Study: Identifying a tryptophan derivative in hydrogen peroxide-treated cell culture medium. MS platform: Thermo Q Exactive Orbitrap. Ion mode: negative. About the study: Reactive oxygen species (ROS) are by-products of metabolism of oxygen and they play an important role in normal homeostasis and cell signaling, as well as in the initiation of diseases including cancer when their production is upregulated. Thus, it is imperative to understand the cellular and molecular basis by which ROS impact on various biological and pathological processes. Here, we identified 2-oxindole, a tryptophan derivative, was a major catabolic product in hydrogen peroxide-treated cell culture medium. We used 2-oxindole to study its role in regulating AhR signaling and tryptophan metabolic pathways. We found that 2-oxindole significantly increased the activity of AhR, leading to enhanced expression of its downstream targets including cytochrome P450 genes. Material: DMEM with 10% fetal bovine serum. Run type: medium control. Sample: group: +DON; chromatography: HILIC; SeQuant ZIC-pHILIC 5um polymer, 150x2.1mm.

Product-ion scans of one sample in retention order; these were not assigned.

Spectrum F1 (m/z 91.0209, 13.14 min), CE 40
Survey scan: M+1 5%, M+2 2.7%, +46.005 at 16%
54.595	9.6
59.966	16.7
74.990	100.0

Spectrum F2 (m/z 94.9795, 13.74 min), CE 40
78.958	100.0
79.956	5.5

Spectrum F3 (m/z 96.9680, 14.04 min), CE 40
72.791	12.0
78.958	100.0
79.956	81.0

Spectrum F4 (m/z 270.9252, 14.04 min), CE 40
74.054	16.1
149.131	17.4
202.212	17.7
217.921	100.0
226.270	21.2
247.234	15.1

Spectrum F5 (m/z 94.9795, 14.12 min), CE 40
76.969	100.0
94.979	47.6

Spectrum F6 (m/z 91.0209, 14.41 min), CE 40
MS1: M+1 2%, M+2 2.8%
59.966	18.3
74.990	100.0
75.961	10.7
91.021	10.2

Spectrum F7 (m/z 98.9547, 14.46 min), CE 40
50.239	4.5
81.952	19.4
94.485	4.7
98.955	100.0

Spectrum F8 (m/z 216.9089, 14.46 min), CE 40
96.959	100.0
133.885	16.5
168.115	16.7
186.991	19.1
206.259	21.5

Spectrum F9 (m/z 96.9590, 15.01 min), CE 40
51.259	1.6
56.567	1.9
62.467	1.5
78.958	33.7
79.956	12.3
88.384	2.0
96.959	100.0

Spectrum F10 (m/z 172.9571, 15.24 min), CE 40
133.888	7.2
154.946	100.0
157.128	7.4
172.956	11.5

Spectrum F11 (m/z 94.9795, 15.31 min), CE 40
67.906	4.6
69.837	4.1
78.958	100.0
79.956	31.9

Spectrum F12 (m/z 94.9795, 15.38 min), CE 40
76.969	100.0
94.979	52.7

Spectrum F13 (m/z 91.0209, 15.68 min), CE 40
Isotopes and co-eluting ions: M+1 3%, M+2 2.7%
59.966	24.4
74.990	100.0
82.876	9.7
91.021	10.3

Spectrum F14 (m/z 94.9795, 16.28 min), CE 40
51.295	7.6
52.784	6.4
52.800	6.4
55.377	6.8
61.306	6.0
78.958	100.0
79.956	19.6
84.772	6.8

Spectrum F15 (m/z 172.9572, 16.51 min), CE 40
51.590	4.4
60.593	3.6
62.679	4.4
73.138	4.6
76.969	7.8
88.385	3.6
100.564	4.8
154.946	100.0
172.957	9.3

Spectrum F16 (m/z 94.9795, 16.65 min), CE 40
76.969	100.0
94.979	52.1

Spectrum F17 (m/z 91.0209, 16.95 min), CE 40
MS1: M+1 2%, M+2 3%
51.969	7.7
59.966	26.0
74.990	100.0
75.961	11.4
76.084	8.2

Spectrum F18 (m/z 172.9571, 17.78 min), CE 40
57.400	3.7
72.258	3.7
76.969	5.1
93.688	4.4
98.714	4.8
154.946	100.0
172.957	13.7

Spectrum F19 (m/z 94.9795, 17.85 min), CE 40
78.296	10.7
78.958	100.0
79.956	26.5

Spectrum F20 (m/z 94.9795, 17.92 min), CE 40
76.969	100.0
94.980	56.1

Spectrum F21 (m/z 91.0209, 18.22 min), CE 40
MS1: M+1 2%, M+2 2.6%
59.966	16.7
74.990	100.0
75.961	15.9
91.021	9.9

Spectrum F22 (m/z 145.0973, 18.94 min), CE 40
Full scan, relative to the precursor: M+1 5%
57.149	23.0
57.554	24.9
86.763	23.3
88.386	23.2
91.490	23.2
99.322	21.2
100.559	29.3
106.979	31.8
121.175	30.0
133.877	27.8
145.097	100.0

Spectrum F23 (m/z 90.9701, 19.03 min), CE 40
59.966	33.7
74.990	100.0
90.970	29.0

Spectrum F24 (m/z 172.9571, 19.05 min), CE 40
51.308	4.7
87.736	5.2
100.597	4.4
115.440	5.4
124.371	4.6
154.946	100.0
172.957	15.8

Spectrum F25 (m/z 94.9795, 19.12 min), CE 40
58.025	14.9
78.958	100.0
78.966	18.1
79.956	26.3

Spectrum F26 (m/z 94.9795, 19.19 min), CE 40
76.969	100.0
94.980	53.2

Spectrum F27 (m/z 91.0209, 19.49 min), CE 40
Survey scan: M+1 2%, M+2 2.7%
59.966	21.6
74.990	100.0
75.961	7.3
91.021	9.2

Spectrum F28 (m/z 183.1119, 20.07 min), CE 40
133.884	10.5
134.891	11.2
138.092	100.0
157.127	12.2

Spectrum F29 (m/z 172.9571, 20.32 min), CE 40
76.969	5.9
101.961	4.8
154.946	100.0
172.957	11.4

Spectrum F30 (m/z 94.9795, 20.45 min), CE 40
76.969	100.0
94.979	47.9
